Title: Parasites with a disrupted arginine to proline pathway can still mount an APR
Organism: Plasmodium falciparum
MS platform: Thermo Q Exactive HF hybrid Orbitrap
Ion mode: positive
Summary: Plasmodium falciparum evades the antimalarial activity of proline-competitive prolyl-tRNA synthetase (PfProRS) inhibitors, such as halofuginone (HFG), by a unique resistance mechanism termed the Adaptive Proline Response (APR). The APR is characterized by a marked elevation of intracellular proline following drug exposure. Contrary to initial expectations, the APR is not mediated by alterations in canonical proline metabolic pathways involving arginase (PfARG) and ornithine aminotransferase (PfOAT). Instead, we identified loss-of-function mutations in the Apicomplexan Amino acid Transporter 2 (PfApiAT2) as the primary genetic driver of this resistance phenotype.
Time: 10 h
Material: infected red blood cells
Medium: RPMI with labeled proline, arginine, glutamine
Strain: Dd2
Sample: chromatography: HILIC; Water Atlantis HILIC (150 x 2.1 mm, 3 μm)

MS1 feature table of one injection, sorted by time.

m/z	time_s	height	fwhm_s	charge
173.201	34	1.0e6	3	-
169.170	34	7.3e5	4	-
158.027	35	1.3e6	3	-
141.000	35	5.3e5	2	-
163.133	35	1.0e6	3	-
103.131	36	2.5e6	3	1
173.201	36	1.0e6	3	-
145.170	36	1.0e6	7	-
195.087	36	7.9e5	5	-
100.075	36	3.0e6	2	-
196.169	37	2.9e6	6	-
118.065	37	4.8e5	2	-
141.000	37	4.0e5	3	-
216.085	37	7.5e5	4	-
118.065	38	4.8e5	2	-
100.075	38	2.8e6	2	-
216.085	40	7.5e5	5	-
100.112	40	1.0e6	3	-
118.065	40	4.7e5	1	-
163.133	41	7.9e5	1	-
141.000	42	4.0e5	1	-
103.131	42	1.8e6	2	-
158.027	43	1.3e6	5	-
118.065	43	5.2e5	6	-
163.133	43	8.1e5	2	-
196.169	44	2.9e6	3	-
100.075	44	2.8e6	2	-
125.090	44	4.6e5	5	-
201.232	45	2.4e6	9	-
118.123	45	1.1e6	10	-
158.027	45	9.0e5	1	-
195.087	45	7.9e5	8	-
145.170	45	7.5e5	4	-
100.075	45	2.8e6	2	-
158.027	46	1.1e6	5	-
100.112	47	8.8e5	1	-
145.170	48	6.5e5	1	-
125.090	48	4.9e5	1	-
163.133	49	8.1e5	3	-
100.075	49	2.6e6	2	-
103.131	49	1.4e6	4	-
199.188	50	5.0e5	5	-
100.075	50	2.6e6	2	-
141.000	50	4.2e5	7	-
163.133	51	7.0e5	6	-
100.112	51	7.6e5	2	-
145.170	51	6.0e5	7	-
173.201	52	4.4e5	4	-
103.131	53	1.3e6	3	-
195.088	53	8.7e5	2	-
100.075	54	2.9e6	6	-
199.188	54	5.2e5	3	1
201.232	55	2.1e6	14	-
100.112	55	7.6e5	4	-
163.133	55	7.0e5	1	-
100.076	55	2.7e6	2	-
118.123	55	8.0e5	7	-
118.065	56	4.5e5	1	-
100.112	57	6.9e5	1	-
163.133	57	6.2e5	1	-
158.027	58	1.1e6	2	-
195.087	59	9.6e5	6	-
158.027	60	1.0e6	2	-
141.000	60	3.9e5	4	-
100.112	60	6.7e5	9	-
118.065	62	4.7e5	3	-
100.075	62	2.7e6	2	-
158.027	62	9.9e5	3	-
163.133	62	6.5e5	5	-
195.087	63	1.0e6	4	-
75.100	63	7.1e5	3	-
100.075	63	3.0e6	6	-
186.222	64	9.0e5	2	-
125.091	64	8.2e5	1	-
118.123	64	6.5e5	4	-
100.076	64	2.9e6	2	-
118.065	64	4.0e5	2	-
158.027	65	1.0e6	3	-
141.000	65	3.8e5	4	-
196.169	65	3.1e6	23	1
128.143	65	9.2e5	4	-
199.188	66	5.3e5	7	-
118.065	66	4.9e5	2	-
118.065	66	4.4e5	2	-
118.123	67	5.2e5	2	-
269.034	68	6.5e5	8	1
341.102	68	4.5e5	6	1
186.221	68	1.0e6	2	-
103.131	68	8.6e5	3	-
272.969	68	7.3e5	6	-
250.987	69	2.5e6	12	1
158.027	69	1.1e6	2	-
100.075	69	2.6e6	1	-
201.232	69	1.9e6	2	-
100.075	70	2.8e6	2	-
103.131	70	8.6e5	1	-
199.189	70	4.9e5	1	-
118.123	70	4.5e5	2	-
163.132	70	5.8e5	1	-
100.112	70	5.1e5	1	-
158.027	70	9.8e5	2	-
75.100	71	4.8e5	2	-
196.169	71	3.0e6	1	-
128.143	71	8.0e5	2	-
100.075	72	3.1e6	3	-
163.133	72	7.2e5	2	-
201.232	72	1.8e6	3	-
196.169	73	3.1e6	2	-
118.123	73	4.4e5	2	-
355.062	73	2.6e6	8	1
171.185	73	8.8e5	9	-
128.143	73	8.6e5	11	-
141.000	73	4.1e5	10	-
118.065	74	4.8e5	4	-
196.169	74	3.2e6	2	-
158.027	74	9.7e5	2	-
201.232	75	2.0e6	4	-
103.131	75	7.2e5	2	-
199.188	75	5.6e5	3	-
118.123	75	4.3e5	2	-
153.077	75	4.0e5	5	-
118.123	75	3.9e5	2	-
196.169	76	3.1e6	3	-
100.112	76	4.7e5	3	-
163.133	76	6.9e5	4	-
153.077	76	3.8e5	3	-
158.027	78	1.1e6	3	-
201.232	78	1.6e6	9	-
100.075	80	2.9e6	2	-
163.133	80	7.2e5	4	-
250.987	80	1.4e6	22	-
199.188	80	5.6e5	5	1
153.077	81	4.6e5	4	-
216.085	81	6.5e5	43	-
141.000	81	4.1e5	6	-
199.188	82	5.8e5	3	-
100.075	82	3.3e6	3	-
163.133	82	7.0e5	2	-
186.221	82	1.0e6	16	-
196.169	83	3.3e6	7	1
128.143	83	6.7e5	4	-
103.131	83	4.7e5	2	-
100.075	83	3.2e6	1	-
265.003	84	2.5e6	3	1
100.075	84	2.9e6	1	-
196.169	85	3.3e6	2	-
100.075	85	3.1e6	2	-
195.087	85	1.3e6	15	-
118.065	85	4.8e5	3	-
153.077	85	4.4e5	4	-
163.133	86	6.4e5	2	-
141.000	86	4.3e5	7	-
100.075	86	3.1e6	1	-
74.096	87	2.9e6	1	-
296.045	87	1.4e6	7	-
216.085	87	5.8e5	1	-
118.065	88	5.0e5	2	-
125.090	88	1.3e6	1	-
100.075	89	3.3e6	2	1
74.096	89	2.9e6	1	-
196.169	89	3.4e6	4	-
125.090	89	1.5e6	2	-
153.077	89	4.6e5	2	-
163.133	89	6.8e5	4	-
74.096	90	2.8e6	2	-
158.027	90	1.3e6	4	-
125.090	90	1.4e6	1	-
163.133	91	6.7e5	1	-
171.149	91	3.7e5	12	-
100.075	92	3.3e6	3	-
153.077	92	4.6e5	3	-
196.169	92	3.4e6	2	1
158.027	93	1.1e6	2	-
100.075	93	3.0e6	1	-
163.133	93	6.6e5	3	-
201.232	94	7.2e5	2	-
195.087	94	1.4e6	10	-
196.169	95	3.4e6	3	-
201.232	95	7.1e5	8	-
279.092	95	7.0e5	8	-
118.065	95	5.0e5	7	-
153.077	95	4.7e5	7	1
163.133	96	5.9e5	2	-
74.096	96	1.9e6	2	-
186.221	96	1.0e6	13	-
199.188	97	6.2e5	26	-
196.169	97	3.4e6	3	1
158.027	97	1.1e6	5	-
694.611	97	6.3e5	5	1
118.065	97	5.1e5	7	-
100.075	99	3.2e6	4	-
74.096	99	1.9e6	10	-
279.092	99	6.9e5	13	-
163.133	99	6.4e5	4	-
158.027	99	1.0e6	2	-
610.182	100	7.2e5	4	1
684.201	100	5.0e5	4	1
102.128	100	2.6e6	8	-
158.027	100	9.9e5	2	-
536.165	101	1.1e6	4	1
663.452	101	1.1e6	5	1
153.077	101	4.1e5	8	-
100.075	102	2.9e6	10	-
149.023	102	6.2e5	1	-
447.346	103	8.2e5	5	1
382.342	103	6.7e5	5	-
682.361	103	1.9e6	4	1
634.648	103	1.6e6	5	1
195.087	103	9.0e5	6	-
201.232	103	4.3e5	6	-
196.169	103	2.9e6	6	-
398.337	103	5.9e5	5	-
655.334	104	3.5e6	6	-
371.314	104	9.8e5	4	1
409.182	104	9.4e5	4	1
462.323	104	4.5e5	4	-
391.283	104	1.4e6	5	1
363.252	104	5.9e5	5	1
463.331	105	2.7e6	5	1
638.307	105	2.0e6	5	1
377.228	105	4.0e5	4	-
421.284	105	2.8e6	4	1
384.333	105	2.5e6	4	1
479.372	105	8.4e5	4	1
421.334	105	8.2e5	4	1
656.337	105	7.7e5	5	-
403.232	105	5.6e5	4	-
171.138	106	1.1e6	4	1
420.331	106	3.5e6	4	-
172.115	106	1.8e6	6	-
379.237	106	9.0e5	4	1
283.262	107	3.8e5	5	-
425.304	107	6.4e5	4	1
463.377	107	6.3e5	7	-
251.046	107	4.8e5	4	-
365.221	107	5.9e5	3	1
279.158	107	4.3e5	4	1
149.023	108	2.1e6	6	1
313.143	108	1.1e6	3	1
91.054	108	5.7e5	4	-
205.086	108	4.0e5	3	1
163.075	108	1.3e6	3	1
116.053	108	5.1e5	4	-
255.231	108	4.7e5	3	-
343.153	108	3.9e5	3	1
307.226	108	8.6e5	3	1
157.122	108	4.3e5	2	-
123.081	108	4.2e5	8	-
512.300	109	1.3e6	3	1
325.236	109	1.2e6	3	1
546.284	109	9.3e5	3	1
269.247	109	5.2e5	3	1
531.407	109	1.6e6	3	1
313.236	109	4.4e5	4	1
250.987	109	2.6e6	2	-
95.085	109	5.0e5	3	-
707.604	110	6.9e5	3	1
683.606	110	4.0e5	3	1
81.070	110	3.9e5	1	1
657.591	110	1.5e6	3	1
429.372	110	9.6e5	3	1
730.680	110	6.6e5	3	1
182.962	110	6.5e5	5	-
272.969	110	5.7e5	5	-
307.095	110	3.8e5	2	1
250.987	110	3.4e6	3	1
385.345	110	3.0e6	3	1
223.988	110	2.3e6	5	-
265.003	110	1.2e6	4	-
98.984	110	1.0e6	2	-
91.054	110	8.4e5	3	-
105.070	110	7.8e5	1	-
109.101	110	7.7e5	2	1
175.148	110	1.1e6	2	1
397.382	111	1.7e6	3	1
105.070	111	6.6e5	3	1
370.365	111	4.3e5	2	1
313.288	111	4.2e5	3	1
93.070	111	4.1e5	4	-
217.195	111	4.0e5	3	1
92.337	111	2.0e6	3	-
161.132	111	1.8e6	2	1
383.366	111	1.5e6	3	1
147.116	111	1.4e6	3	1
135.117	111	1.3e6	3	1
243.210	111	1.2e6	3	1
367.335	111	9.5e5	4	-
121.101	111	9.0e5	3	1
95.085	111	9.0e5	3	1
81.070	111	7.9e5	3	-
257.226	111	7.7e5	3	1
395.366	111	7.4e5	3	1
203.179	111	7.2e5	3	1
149.132	111	6.7e5	3	-
219.210	111	6.2e5	3	-
189.164	111	6.0e5	3	1
92.587	111	5.7e5	3	-
381.350	111	4.7e5	3	1
92.588	111	4.6e5	3	-
133.101	111	4.4e5	3	-
233.226	111	4.2e5	3	1
370.340	111	4.2e5	3	-
205.195	111	3.9e5	3	1
259.241	111	4.0e5	3	1
92.336	112	1.8e6	3	-
409.330	112	9.0e5	3	1
393.285	112	7.1e5	5	1
399.325	112	4.2e5	4	-
135.080	113	1.1e6	3	-
381.314	113	8.3e5	6	1
119.086	113	7.2e5	7	-
417.335	113	6.1e5	7	-
462.201	113	4.1e5	3	1
729.648	113	3.8e5	3	1
100.075	113	2.2e6	1	-
125.090	113	1.2e6	2	-
449.148	113	6.0e5	3	1
676.659	113	5.9e5	3	1
157.049	113	4.6e5	6	-
674.642	113	9.6e5	3	1
277.127	114	1.3e6	6	1
135.080	114	1.1e6	1	-
563.264	114	3.8e5	3	1
723.599	114	1.7e6	3	1
746.675	114	1.1e6	3	1
77.956	114	1.0e6	4	-
634.611	114	9.9e5	3	1
72.068	114	6.5e5	2	-
77.957	114	6.4e5	4	-
672.628	114	5.5e5	3	1
78.067	114	4.8e5	3	-
670.610	114	4.6e5	5	1
203.091	114	4.4e5	7	1
622.612	114	4.4e5	4	1
614.549	114	4.3e5	3	1
616.601	114	4.2e5	3	1
71.844	114	4.2e5	3	-
626.585	114	4.1e5	3	1
72.069	114	3.9e5	2	-
668.594	114	3.9e5	4	1
699.601	114	3.7e5	5	-
602.586	114	1.5e6	4	1
644.596	114	1.0e6	4	1
98.984	115	7.7e5	6	-
267.171	115	2.1e6	4	1
618.580	116	5.8e5	3	1
592.565	116	5.6e5	2	1
156.138	116	4.7e5	4	-
594.581	116	4.5e5	3	1
432.191	116	4.2e5	3	1
174.149	116	4.1e5	4	-
211.109	116	3.9e5	4	-
182.154	117	6.9e5	3	1
135.080	117	2.1e6	1	-
566.549	117	1.8e6	2	1
564.533	117	1.1e6	2	1
641.259	117	7.9e5	3	1
548.539	117	7.8e5	3	1
546.524	117	5.0e5	2	1
493.217	117	7.3e5	3	1
133.064	117	3.9e5	1	-
149.096	117	3.7e5	13	-
476.190	118	4.8e5	2	1
100.075	118	2.7e6	7	-
107.085	118	2.1e6	1	-
536.503	118	7.4e5	2	1
560.500	118	5.4e5	2	1
119.084	118	1.5e6	1	-
163.075	118	5.4e5	3	-
637.622	118	7.4e5	3	-
146.060	118	5.4e5	4	-
117.070	118	4.4e5	2	-
510.487	118	4.4e5	3	-
416.228	118	4.1e5	4	-
129.054	118	4.1e5	4	-
279.122	118	4.0e5	4	-
277.106	118	3.8e5	3	-
158.027	119	1.3e6	19	1
107.085	119	2.9e6	2	1
91.054	119	2.8e6	2	1
105.070	119	7.0e5	3	-
295.117	120	3.4e6	4	1
100.075	120	3.1e6	9	-
102.128	120	1.4e6	5	-
108.058	120	1.1e6	4	-
118.065	120	1.0e6	16	1
108.059	120	9.1e5	4	-
104.052	120	5.6e5	3	-
453.166	120	3.7e5	3	-
133.064	120	1.6e6	4	-
104.053	120	4.8e5	3	-
416.197	120	4.6e5	4	-
136.021	120	3.8e5	3	-
239.127	120	3.8e5	7	-
107.085	120	2.5e6	3	1
103.801	120	2.3e6	4	-
388.195	120	9.0e5	3	1
123.080	120	8.7e5	6	-
147.065	120	5.7e5	5	-
103.054	120	4.0e5	4	-
